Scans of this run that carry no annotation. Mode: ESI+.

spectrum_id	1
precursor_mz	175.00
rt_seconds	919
51.0233,37
53.0389,26
55.0545,37
57.0701,23
58.0653,27
59.0606,39
62.9292,71
63.0231,22
63.9287,27
64.9273,34
65.0387,53
67.0543,31
69.0699,22
72.0444,26
77.0408,18
79.0590,29
81.0772,39
83.0929,35
89.0446,20
91.0593,60
93.0741,32
95.0534,39
95.0898,32
105.0346,51
105.0458,23
105.0710,28
107.0867,25
109.0647,18
115.0542,27
118.0862,80
119.0854,22
123.0803,18
135.0439,33
136.0215,62
138.9926,100
140.9908,48
$$$$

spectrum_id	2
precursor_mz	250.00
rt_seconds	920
53.0389,15
55.0545,17
57.0701,12
59.0606,27
65.0387,20
67.0543,14
69.0699,11
69.9923,84
70.0287,33
77.0408,8
79.0589,25
81.0772,33
83.0930,10
91.0593,32
93.0741,12
95.0534,17
95.0897,16
98.9874,16
105.0458,10
105.0710,10
107.0866,10
109.1011,10
113.0344,100
115.0541,16
121.1011,9
127.0154,17
128.0619,11
136.0214,8
156.0401,9
179.9934,38
182.0559,48
200.0663,64
225.0427,20
226.0817,8
244.0925,95
245.0961,11
$$$$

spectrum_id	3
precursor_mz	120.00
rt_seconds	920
50.0155,4
51.0233,4
53.0025,6
53.0389,6
55.0545,16
56.0497,4
58.0290,10
58.0653,70
59.0493,47
59.0606,14
59.0731,50
60.0446,35
62.9292,14
62.9632,5
64.9274,7
65.0387,9
67.0543,12
68.0495,5
69.0335,5
69.0699,12
70.0651,5
71.0491,4
79.0590,12
81.0772,7
91.0593,18
95.0534,7
95.0646,12
96.0486,7
98.9875,100
100.0790,22
105.0458,5
105.0710,5
112.0994,7
113.1072,5
116.9946,4
118.0862,40
$$$$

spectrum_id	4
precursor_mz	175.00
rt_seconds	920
51.0233,37
53.0389,25
55.0545,40
57.0701,24
58.0654,34
59.0606,33
62.9292,100
63.0231,24
63.9287,29
64.9273,47
65.0387,55
67.0543,30
69.0699,26
72.0444,26
77.0408,18
79.0590,30
81.0772,37
83.0930,29
89.0446,19
91.0593,60
93.0740,32
95.0534,41
95.0898,32
105.0347,52
105.0459,23
105.0711,32
107.0867,23
109.1011,19
115.0541,30
118.0862,77
119.0855,22
123.0804,21
135.0439,38
136.0215,63
138.9926,81
140.9908,37
$$$$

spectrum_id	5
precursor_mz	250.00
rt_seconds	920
53.0389,13
55.0545,16
57.0701,11
59.0606,24
65.0387,20
67.0543,14
69.0699,10
69.9924,80
70.0287,31
79.0590,22
81.0772,28
83.0929,10
91.0593,30
93.0740,11
95.0534,14
95.0897,14
98.9875,17
105.0458,10
105.0710,9
107.0867,10
109.1011,11
113.0344,100
115.0541,18
119.0855,7
121.1012,9
127.0154,17
128.0620,11
136.0215,8
156.0402,10
179.9935,39
182.0559,52
200.0664,63
225.0427,18
226.0818,8
244.0925,93
245.0961,9
$$$$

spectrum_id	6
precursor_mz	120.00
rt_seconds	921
51.0233,4
53.0025,6
53.0389,6
55.0545,17
56.0497,6
58.0289,11
58.0653,67
59.0493,58
59.0606,14
59.0731,49
60.0446,40
62.9292,11
62.9632,4
64.9274,5
65.0387,8
67.0543,11
68.0495,5
69.0335,6
69.0699,13
70.0651,4
71.0491,4
79.0590,12
81.0772,7
91.0593,19
93.0741,4
95.0534,7
95.0646,13
96.0487,7
98.9874,100
100.0790,22
105.0459,4
105.0710,5
112.0994,7
113.1072,5
116.9945,4
118.0861,38
$$$$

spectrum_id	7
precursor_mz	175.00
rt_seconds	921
51.0232,29
53.0389,23
55.0545,31
57.0701,18
58.0653,26
59.0606,29
62.9292,63
63.0231,17
63.9287,21
64.9273,29
65.0387,38
65.9256,14
67.0543,23
69.0699,18
72.0444,20
79.0590,23
81.0772,27
83.0930,24
89.0446,15
91.0593,44
93.0741,22
95.0534,29
95.0898,24
105.0347,31
105.0458,16
105.0710,23
107.0867,17
109.1011,14
115.0541,21
118.0861,64
119.0855,15
123.0804,14
135.0439,26
136.0215,40
138.9926,100
140.9908,45
$$$$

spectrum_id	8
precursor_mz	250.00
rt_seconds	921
53.0389,15
55.0545,16
57.0701,12
59.0606,24
65.0387,19
67.0543,12
69.0699,11
69.9924,77
70.0288,32
77.0408,8
79.0590,22
81.0772,25
83.0930,9
91.0594,28
93.0741,12
95.0534,14
95.0898,15
98.9875,16
105.0459,9
105.0710,9
107.0867,11
109.1011,11
113.0345,100
115.0542,16
121.1011,9
127.0154,16
128.0619,11
136.0215,9
156.0402,8
179.9935,38
182.0559,45
200.0664,62
225.0427,16
226.0818,8
244.0926,91
245.0965,9
$$$$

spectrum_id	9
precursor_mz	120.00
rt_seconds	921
50.0155,6
51.0233,6
53.0025,7
53.0389,8
55.0181,4
55.0545,19
56.0498,6
58.0290,14
58.0654,79
59.0494,56
59.0606,17
59.0732,56
60.0446,43
62.9292,16
62.9632,6
64.9274,7
65.0387,10
67.0543,12
68.0496,7
69.0336,6
69.0699,11
70.0652,5
71.0492,4
79.0590,13
81.0772,8
91.0594,17
95.0534,7
95.0646,15
96.0487,8
98.9875,100
100.0790,25
105.0460,5
105.0711,6
112.0995,7
113.1073,5
118.0862,40
$$$$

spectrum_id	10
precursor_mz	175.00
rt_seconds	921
51.0233,41
53.0389,33
55.0545,51
57.0701,28
58.0653,42
59.0606,45
62.9292,96
63.0230,27
63.9287,35
64.9274,45
65.0387,64
67.0543,36
69.0699,32
72.0444,35
79.0590,41
81.0772,49
83.0930,38
89.0446,25
91.0593,75
93.0741,41
95.0534,45
95.0898,39
105.0347,54
105.0459,28
105.0711,45
107.0867,33
109.0647,21
109.1012,22
115.0542,35
118.0862,100
119.0855,27
123.0804,23
135.0439,48
136.0215,81
138.9926,96
140.9908,43
$$$$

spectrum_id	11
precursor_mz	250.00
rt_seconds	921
53.0389,12
55.0545,15
57.0701,12
59.0606,25
65.0387,19
67.0543,12
69.0699,12
69.9924,77
70.0288,31
79.0590,20
81.0772,22
83.0930,10
91.0593,27
93.0741,13
95.0534,16
95.0898,16
98.9875,14
105.0459,10
105.0710,9
107.0867,11
109.1011,11
113.0345,100
115.0542,17
119.0855,8
121.1011,9
127.0154,15
128.0620,11
128.9534,8
136.0215,8
156.0402,8
179.9935,38
182.0559,50
200.0664,62
225.0427,16
244.0926,93
245.0962,9
$$$$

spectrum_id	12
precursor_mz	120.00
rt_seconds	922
50.0154,4
51.0232,4
53.0025,6
53.0389,7
55.0545,19
56.0497,6
58.0290,10
58.0653,85
59.0493,55
59.0606,17
59.0731,65
60.0446,41
62.9292,19
62.9632,5
64.9273,9
65.0387,9
67.0543,11
68.0495,6
69.0335,6
69.0699,11
70.0651,5
79.0589,11
81.0772,7
91.0593,18
93.0741,5
95.0534,8
95.0646,15
96.0486,6
98.9874,100
100.0790,21
105.0459,5
105.0711,6
112.0994,9
113.1072,5
116.9946,4
118.0861,47
$$$$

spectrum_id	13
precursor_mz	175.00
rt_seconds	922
51.0233,35
53.0389,26
55.0545,38
57.0701,21
58.0653,36
59.0606,44
62.9292,99
63.0230,23
63.9287,27
64.9273,49
65.0387,51
67.0543,32
69.0699,21
72.0444,27
79.0589,31
81.0772,37
83.0930,31
89.0446,19
91.0593,57
93.0741,29
95.0534,37
95.0898,32
105.0346,41
105.0458,20
105.0710,34
107.0866,23
109.0648,18
109.1011,18
115.0541,28
118.0861,80
119.0855,21
123.0803,20
135.0439,36
136.0215,53
138.9926,100
140.9907,47
$$$$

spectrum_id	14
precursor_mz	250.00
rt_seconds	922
53.0389,15
55.0545,17
57.0701,12
59.0606,27
65.0387,23
67.0543,15
69.0699,12
69.9924,80
70.0288,35
77.0409,9
79.0590,22
81.0772,22
83.0930,9
91.0594,33
93.0741,14
95.0534,17
95.0898,17
98.9875,14
105.0459,10
107.0867,11
109.1012,11
113.0345,100
115.0542,18
119.0855,8
121.1011,10
127.0154,16
128.0620,13
128.9534,8
136.0215,8
156.0402,9
179.9935,36
182.0559,49
200.0664,64
225.0427,15
244.0926,90
245.0963,9
$$$$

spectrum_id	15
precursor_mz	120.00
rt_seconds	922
50.0154,5
51.0233,5
53.0025,7
53.0389,7
55.0545,22
56.0497,7
58.0289,17
58.0653,83
59.0493,63
59.0606,16
59.0731,61
60.0446,42
62.9292,14
62.9632,6
64.9273,6
65.0387,9
67.0543,13
68.0495,6
69.0335,8
69.0699,13
70.0651,6
79.0589,14
81.0772,8
91.0593,18
93.0740,5
95.0533,7
95.0646,13
96.0486,6
98.9874,100
100.0790,31
105.0458,5
105.0710,6
112.0392,4
112.0994,8
113.1071,6
118.0861,43
$$$$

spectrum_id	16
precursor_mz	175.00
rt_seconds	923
51.0232,36
53.0389,30
55.0545,47
57.0701,26
58.0653,35
59.0606,44
62.9292,100
63.0230,25
63.9287,31
64.9273,47
65.0387,62
67.0543,33
69.0699,29
72.0443,30
77.0408,19
79.0590,37
81.0772,42
83.0930,37
89.0446,23
91.0593,65
93.0740,36
95.0534,44
95.0897,38
105.0346,48
105.0458,23
105.0710,38
107.0867,26
109.0647,22
115.0541,32
118.0861,94
119.0855,25
123.0803,23
135.0439,47
136.0215,67
138.9926,99
140.9908,44
$$$$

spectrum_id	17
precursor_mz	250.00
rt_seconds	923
51.0232,8
53.0389,13
55.0545,16
57.0701,11
59.0606,26
65.0387,19
67.0543,13
69.0699,11
69.9924,80
70.0287,31
77.0408,9
79.0589,21
81.0772,22
83.0930,10
91.0593,32
93.0740,14
95.0534,19
95.0897,16
98.9874,14
105.0459,11
105.0710,9
107.0866,11
109.1011,11
113.0344,100
115.0541,17
119.0855,8
121.1011,9
127.0154,16
128.0619,12
165.0698,8
179.9934,34
182.0559,48
200.0663,62
225.0427,14
244.0925,95
245.0963,9
$$$$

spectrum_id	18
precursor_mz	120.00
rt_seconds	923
50.0155,5
51.0233,5
53.0025,7
53.0389,7
55.0545,20
56.0497,6
58.0290,12
58.0653,81
59.0493,60
59.0606,18
59.0731,60
60.0446,41
62.9292,15
62.9632,5
64.9273,7
65.0387,10
67.0543,12
68.0495,7
69.0335,6
69.0699,14
70.0652,5
71.0491,5
79.0590,14
81.0772,8
91.0593,18
93.0741,4
95.0534,7
95.0646,15
96.0487,7
98.9875,100
100.0790,27
105.0458,5
105.0710,6
112.0994,9
113.1072,6
118.0862,46
$$$$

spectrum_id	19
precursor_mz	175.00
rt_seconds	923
51.0233,31
53.0389,23
55.0545,32
57.0701,15
58.0654,29
59.0606,36
62.9292,100
63.0231,17
63.9287,21
64.9274,48
65.0387,41
67.0543,24
69.0699,19
72.0444,22
77.0409,14
79.0590,27
81.0772,31
83.0930,26
89.0446,17
91.0593,47
93.0741,24
95.0534,31
95.0898,26
105.0347,33
105.0459,17
105.0710,25
107.0867,20
109.0647,14
115.0542,21
118.0862,65
119.0855,16
123.0804,15
135.0439,30
136.0215,44
138.9926,96
140.9908,43
$$$$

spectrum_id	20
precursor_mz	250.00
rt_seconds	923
51.0233,12
53.0389,20
55.0545,18
57.0701,12
59.0606,27
65.0387,21
67.0543,13
69.0699,10
69.9924,79
70.0288,32
77.0408,13
79.0590,22
81.0772,24
83.0930,10
91.0593,31
93.0741,14
95.0534,25
95.0898,15
98.9875,12
105.0347,25
105.0459,16
107.0867,12
109.1011,11
113.0344,100
115.0541,19
121.1011,10
127.0154,16
128.0620,12
165.0698,17
179.9935,36
182.0559,50
197.0959,23
200.0664,64
225.0427,15
244.0926,94
245.0962,10
$$$$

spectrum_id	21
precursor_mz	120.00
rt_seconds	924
50.0154,5
51.0232,5
53.0025,7
53.0389,7
55.0181,4
55.0545,19
56.0497,6
58.0289,12
58.0653,90
59.0493,51
59.0606,18
59.0731,68
60.0446,39
62.9292,16
62.9632,5
64.9273,10
65.0387,8
67.0543,13
68.0495,7
69.0335,8
69.0699,14
70.0652,5
79.0590,14
81.0772,7
91.0593,17
93.0740,5
95.0534,7
95.0646,16
96.0487,7
98.9874,100
100.0790,24
105.0459,5
105.0710,6
112.0994,9
113.1072,7
118.0861,47
$$$$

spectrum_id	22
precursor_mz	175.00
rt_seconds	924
51.0233,22
53.0389,19
55.0545,26
57.0701,12
58.0653,21
59.0606,27
62.9292,69
63.0231,16
63.9287,16
64.9273,34
65.0387,32
67.0543,18
69.0699,15
72.0444,17
73.0760,12
77.0408,12
79.0590,22
81.0772,24
83.0930,19
89.0446,13
91.0593,38
93.0741,20
95.0534,26
95.0898,18
105.0347,32
105.0459,15
105.0710,21
107.0867,15
115.0541,19
118.0861,60
119.0855,12
123.0803,13
135.0439,25
136.0215,33
138.9926,100
140.9908,46
$$$$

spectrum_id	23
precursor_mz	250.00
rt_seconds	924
51.0232,20
53.0389,26
55.0545,18
57.0701,12
59.0606,24
65.0387,23
67.0543,14
69.0699,10
69.9923,78
70.0287,34
77.0408,22
79.0589,24
81.0772,28
83.0929,9
91.0593,32
93.0740,14
95.0534,34
95.0897,17
98.9874,11
105.0346,54
105.0458,23
105.0710,10
107.0866,11
109.1011,12
113.0344,100
115.0541,20
127.0154,14
128.0619,12
165.0697,31
179.9934,33
182.0559,48
197.0959,55
198.0993,9
200.0663,64
225.0427,13
244.0925,92
$$$$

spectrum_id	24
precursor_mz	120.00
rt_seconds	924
50.0155,6
51.0233,6
53.0025,7
53.0389,9
55.0181,5
55.0545,22
56.0497,6
58.0290,13
58.0653,85
59.0494,62
59.0606,19
59.0732,67
60.0446,46
62.9292,15
62.9632,6
64.9274,8
65.0387,10
67.0543,13
68.0495,8
69.0335,9
69.0699,14
70.0652,5
79.0590,12
81.0772,9
91.0593,19
93.0740,5
95.0534,9
95.0646,17
96.0487,7
98.9875,100
100.0790,26
105.0459,5
105.0711,6
112.0994,9
113.1072,6
118.0862,49
$$$$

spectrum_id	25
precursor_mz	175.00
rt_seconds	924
51.0233,31
53.0389,24
55.0545,32
57.0701,17
58.0654,28
59.0606,35
62.9292,86
63.0231,17
63.9287,22
64.9273,41
65.0387,44
67.0543,23
69.0699,21
72.0444,20
77.0409,15
79.0590,26
81.0772,33
83.0930,25
89.0446,17
91.0593,47
93.0741,24
95.0534,33
95.0898,24
105.0347,45
105.0458,21
105.0710,24
107.0867,21
109.1011,15
115.0541,24
118.0862,71
119.0855,17
123.0804,15
135.0440,29
136.0215,43
138.9926,100
140.9908,48
$$$$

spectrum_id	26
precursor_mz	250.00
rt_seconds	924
51.0233,25
53.0389,30
55.0545,16
57.0701,11
59.0606,23
65.0387,20
67.0543,13
69.0699,10
69.9924,78
70.0288,33
77.0409,27
79.0590,25
81.0772,31
91.0594,34
93.0741,14
95.0534,42
95.0898,18
98.9875,11
105.0347,88
105.0458,28
105.0711,10
107.0867,11
109.1011,11
113.0345,100
115.0542,20
127.0154,14
128.0620,11
152.0620,10
165.0698,51
179.9935,34
182.0559,51
197.0959,91
198.0992,14
200.0664,64
225.0427,13
244.0926,93
$$$$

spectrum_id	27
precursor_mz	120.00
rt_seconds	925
50.0154,5
51.0232,5
53.0025,6
53.0389,7
55.0181,4
55.0545,23
56.0497,6
58.0290,12
58.0653,93
59.0493,50
59.0606,22
59.0731,66
60.0446,40
62.9292,18
62.9632,5
64.9273,8
65.0387,10
67.0543,13
68.0496,7
69.0335,9
69.0699,13
70.0651,6
79.0589,14
81.0772,8
91.0593,17
95.0534,9
95.0646,16
96.0486,7
98.9874,100
100.0790,26
105.0458,7
105.0710,7
112.0392,4
112.0994,10
113.1072,7
118.0861,52
$$$$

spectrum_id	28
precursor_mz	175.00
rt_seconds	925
51.0233,38
53.0389,27
55.0545,38
57.0701,21
58.0653,30
59.0606,42
62.9292,87
63.0230,20
63.9287,22
64.9273,39
65.0387,47
67.0543,29
69.0699,26
72.0443,25
77.0408,16
79.0590,33
81.0772,37
83.0930,29
89.0446,18
91.0593,53
93.0741,28
95.0534,38
95.0897,28
105.0346,57
105.0458,24
105.0710,30
107.0866,24
109.0647,17
115.0541,29
118.0861,79
119.0855,19
123.0803,21
135.0439,33
136.0215,49
138.9926,100
140.9908,49
$$$$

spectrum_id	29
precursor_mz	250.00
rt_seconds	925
51.0233,30
53.0389,33
55.0545,15
57.0701,11
59.0606,24
65.0387,21
67.0543,13
69.0699,10
69.9924,76
70.0288,31
77.0409,32
79.0590,28
81.0772,36
83.0930,9
91.0593,29
93.0741,12
95.0534,42
95.0898,16
98.9875,10
105.0347,96
105.0458,30
107.0867,11
109.1012,10
113.0344,92
115.0542,19
127.0153,14
128.0620,10
152.0620,11
165.0698,55
179.9935,32
182.0559,43
197.0959,100
198.0992,15
200.0664,54
225.0428,12
244.0926,84
$$$$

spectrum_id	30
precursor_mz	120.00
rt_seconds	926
50.0154,7
51.0233,5
53.0025,7
53.0389,9
55.0545,23
56.0497,7
58.0290,13
58.0653,89
59.0493,56
59.0606,22
59.0731,71
60.0446,38
62.9292,16
62.9632,4
64.9274,8
65.0387,10
67.0543,14
68.0495,8
69.0335,7
69.0699,13
70.0651,6
71.0491,5
79.0589,14
81.0772,7
91.0593,20
93.0740,4
95.0534,8
95.0646,16
96.0486,8
98.9874,100
100.0790,25
105.0459,6
105.0711,6
112.0994,11
113.1071,6
118.0861,51
$$$$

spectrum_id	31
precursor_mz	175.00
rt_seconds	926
51.0233,27
53.0389,21
55.0545,29
57.0701,14
58.0653,22
59.0606,31
62.9292,89
63.0230,15
63.9287,16
64.9273,41
65.0387,39
67.0543,21
69.0699,18
72.0444,19
73.0760,12
79.0590,19
81.0772,24
83.0930,23
89.0446,14
91.0593,37
93.0740,21
95.0534,27
95.0897,21
105.0346,40
105.0458,17
105.0710,22
107.0867,16
109.1011,12
115.0541,19
118.0861,59
119.0854,13
123.0803,13
135.0439,26
136.0214,32
138.9926,100
140.9908,42
$$$$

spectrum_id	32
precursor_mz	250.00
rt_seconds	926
51.0233,28
53.0389,31
55.0545,17
57.0701,11
59.0606,26
65.0387,22
67.0543,15
69.0699,12
69.9924,82
70.0287,35
77.0408,34
79.0590,32
81.0772,43
83.0929,10
91.0593,34
93.0740,14
95.0534,45
95.0898,18
98.9874,11
105.0346,98
105.0458,29
107.0867,12
109.1011,12
113.0344,100
115.0541,22
121.1011,11
127.0154,15
128.0619,11
165.0698,55
179.9935,30
182.0559,49
197.0959,100
198.0993,17
200.0664,62
225.0426,12
244.0925,94
$$$$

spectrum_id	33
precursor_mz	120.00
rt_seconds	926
50.0154,6
51.0233,6
53.0025,7
53.0389,8
55.0545,24
56.0497,7
58.0289,13
58.0653,95
59.0493,62
59.0606,22
59.0731,72
60.0446,43
62.9292,17
62.9632,6
64.9273,7
65.0387,10
67.0543,15
68.0495,7
69.0335,7
69.0699,16
71.0491,5
79.0589,15
81.0772,8
91.0593,18
93.0740,5
95.0533,9
95.0646,16
96.0486,7
98.9874,100
100.0790,26
105.0459,6
105.0710,7
112.0994,10
113.1071,6
116.9947,5
118.0861,52
$$$$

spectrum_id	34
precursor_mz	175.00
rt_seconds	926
51.0232,26
53.0389,20
55.0545,29
57.0701,16
58.0653,25
59.0606,32
62.9292,60
63.0230,17
63.9287,19
64.9273,27
65.0387,38
67.0543,22
69.0699,18
72.0444,19
77.0408,14
79.0590,23
81.0772,27
83.0930,25
89.0446,15
91.0593,44
93.0740,20
95.0534,29
95.0897,25
105.0346,39
105.0458,18
105.0710,25
107.0867,18
109.0647,15
115.0541,23
118.0861,71
119.0854,16
123.0803,13
135.0439,29
136.0214,38
138.9926,100
140.9908,43
$$$$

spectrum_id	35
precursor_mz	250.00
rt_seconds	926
51.0232,22
53.0389,26
55.0545,18
57.0701,11
59.0606,28
65.0387,22
67.0543,13
69.0699,12
69.9924,82
70.0288,30
77.0408,28
79.0590,35
81.0772,52
91.0593,38
93.0741,15
95.0534,38
95.0898,17
98.9875,11
105.0346,80
105.0458,25
107.0867,11
109.1011,12
113.0344,99
115.0541,22
127.0154,16
128.0619,12
165.0698,45
179.9935,35
182.0559,50
197.0959,85
198.0994,12
200.0664,67
219.1741,11
225.0427,15
244.0925,100
245.0962,11
$$$$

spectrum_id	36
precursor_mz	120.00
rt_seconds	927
50.0154,6
51.0232,7
53.0025,8
53.0389,9
55.0181,5
55.0545,22
56.0497,7
58.0290,12
58.0653,97
59.0493,64
59.0606,21
59.0731,72
60.0446,46
62.9292,17
62.9632,6
62.9997,4
64.9273,7
65.0387,9
67.0543,14
68.0495,7
69.0335,8
69.0699,15
70.0651,5
79.0589,15
81.0772,8
91.0593,18
95.0533,10
95.0646,16
96.0486,7
98.9874,100
100.0790,25
105.0458,6
105.0710,9
112.0993,11
113.1072,7
118.0862,50
$$$$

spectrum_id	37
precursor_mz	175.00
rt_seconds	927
51.0232,25
53.0389,21
55.0545,26
57.0701,15
58.0653,24
59.0606,30
62.9292,100
63.0230,15
63.9287,14
64.9273,46
65.0387,36
67.0543,19
69.0699,15
72.0443,17
77.0408,13
79.0589,22
81.0772,26
83.0930,20
89.0446,14
91.0593,41
93.0740,20
95.0534,26
95.0898,19
105.0346,29
105.0458,14
105.0710,23
107.0866,16
109.1011,12
115.0541,22
118.0861,56
119.0854,15
123.0803,12
135.0439,25
136.0215,32
138.9926,75
140.9908,35
$$$$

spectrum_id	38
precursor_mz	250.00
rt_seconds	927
51.0232,20
53.0389,29
55.0545,21
57.0701,12
59.0606,28
65.0387,24
67.0543,16
69.0699,12
69.9924,86
70.0288,34
77.0408,24
79.0590,41
81.0772,58
91.0593,38
93.0741,15
95.0534,35
95.0898,18
98.9874,11
105.0347,55
105.0458,24
105.0710,12
107.0866,11
109.1011,11
113.0344,100
115.0541,24
127.0154,17
128.0619,14
165.0699,33
179.9935,31
182.0559,49
197.0959,59
200.0664,64
203.1429,13
219.1742,21
225.0427,15
244.0925,95
$$$$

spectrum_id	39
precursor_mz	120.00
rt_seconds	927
50.0154,5
51.0233,7
53.0025,7
53.0389,9
55.0545,23
56.0497,6
58.0289,14
58.0653,84
59.0493,61
59.0606,19
59.0731,67
60.0446,40
62.9292,14
62.9632,5
64.9273,6
65.0387,10
67.0543,14
68.0495,7
69.0335,7
69.0699,15
70.0652,5
71.0492,5
79.0589,16
81.0772,9
91.0593,19
93.0740,5
95.0534,9
95.0646,16
96.0487,9
98.9875,100
100.0790,28
105.0459,6
105.0710,10
112.0994,9
113.1072,6
118.0861,50
$$$$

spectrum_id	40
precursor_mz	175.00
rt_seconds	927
51.0232,42
53.0389,33
55.0545,45
57.0701,23
58.0653,37
59.0606,47
62.9292,79
63.0230,27
63.9287,29
64.9273,38
65.0387,61
67.0543,35
69.0699,26
72.0443,30
77.0408,23
79.0589,41
81.0772,44
83.0929,34
89.0445,24
91.0593,65
93.0740,36
95.0533,47
95.0897,39
105.0346,49
105.0458,26
105.0710,46
107.0866,26
109.1011,21
115.0541,34
118.0861,94
119.0854,27
123.0803,24
135.0439,45
136.0214,58
138.9926,100
140.9908,49
$$$$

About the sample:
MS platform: Q Exactive HF-X
Preparation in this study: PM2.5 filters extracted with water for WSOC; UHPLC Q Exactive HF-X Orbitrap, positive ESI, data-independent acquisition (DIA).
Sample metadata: extract: water (water-soluble organic compounds); material: retention time index standard mix; run type: standard
Dataset: MCOH LC-Orbitrap HRMS ESI+ WSOC Dataset
